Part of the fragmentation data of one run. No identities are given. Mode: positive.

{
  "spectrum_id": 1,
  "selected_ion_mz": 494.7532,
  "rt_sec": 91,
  "ions": [[477.3310,100],[476.3871,96],[477.2323,72],[459.3682,71],[184.0703,68],[478.2195,60],[477.3729,48],[435.1794,46],[477.3901,44],[458.3566,31]]
}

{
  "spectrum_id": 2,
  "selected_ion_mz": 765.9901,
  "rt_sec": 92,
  "ions": [[518.3234,100],[459.2456,26],[765.9915,23],[519.3286,16]]
}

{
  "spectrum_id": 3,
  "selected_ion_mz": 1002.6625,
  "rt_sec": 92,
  "ions": [[1002.6609,100],[991.6772,61],[496.3389,19],[992.6801,19],[518.3215,14],[459.2550,3]]
}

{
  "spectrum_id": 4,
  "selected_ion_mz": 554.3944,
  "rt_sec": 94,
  "ions": [[496.3401,100],[184.0728,14],[554.3950,14],[478.3306,9]]
}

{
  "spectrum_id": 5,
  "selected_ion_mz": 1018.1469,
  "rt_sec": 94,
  "ions": [[1018.1395,100],[496.3406,19],[522.3557,11],[523.3592,9],[497.3440,9],[184.0714,6],[518.3191,4],[478.3318,2],[104.1069,1],[1013.6505,1]]
}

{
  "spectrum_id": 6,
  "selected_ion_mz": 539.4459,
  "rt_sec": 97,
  "ions": [[521.4200,100],[503.4067,42],[504.4130,18],[522.4230,14],[391.3582,14],[485.3978,9],[467.3878,8],[405.3748,5],[379.2814,5],[486.3947,5]]
}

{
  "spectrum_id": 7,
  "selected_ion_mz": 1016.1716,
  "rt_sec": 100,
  "ions": [[1016.1622,100],[518.3253,14],[496.3418,13],[1014.6561,7],[520.3213,7],[992.6678,7],[519.3325,7],[544.3400,7],[991.6699,7],[522.3533,7]]
}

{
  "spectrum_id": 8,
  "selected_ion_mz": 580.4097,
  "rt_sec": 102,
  "ions": [[522.3555,100],[580.4096,14],[184.0723,11],[504.3440,7]]
}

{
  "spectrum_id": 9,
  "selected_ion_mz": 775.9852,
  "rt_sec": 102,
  "ions": [[775.9871,100],[544.3336,30],[518.3251,19],[716.3919,15],[496.3415,14],[528.3257,13],[545.3362,13],[522.3501,12],[523.3474,11],[104.1079,11]]
}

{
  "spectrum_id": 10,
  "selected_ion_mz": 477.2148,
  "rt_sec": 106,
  "ions": [[435.1678,100],[477.2211,72],[229.0014,50],[183.0400,21],[165.0312,11],[379.1101,11],[147.0193,5],[417.1567,4]]
}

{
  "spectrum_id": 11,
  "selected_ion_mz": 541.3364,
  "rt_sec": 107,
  "ions": [[541.3309,100],[483.3641,10],[504.3431,8],[523.4348,8],[505.4262,5],[104.1051,5],[457.1987,3],[511.7892,3],[219.1721,3],[506.4183,3]]
}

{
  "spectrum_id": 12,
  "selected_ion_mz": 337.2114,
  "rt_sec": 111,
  "ions": [[59.0623,100],[337.2110,67],[151.0954,39],[320.2894,33],[319.1926,22],[152.0998,20],[89.0598,11],[170.9950,8],[279.0939,7],[335.1521,4]]
}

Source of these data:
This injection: method: QTOF positive mode; run type: pooled QC
Dataset: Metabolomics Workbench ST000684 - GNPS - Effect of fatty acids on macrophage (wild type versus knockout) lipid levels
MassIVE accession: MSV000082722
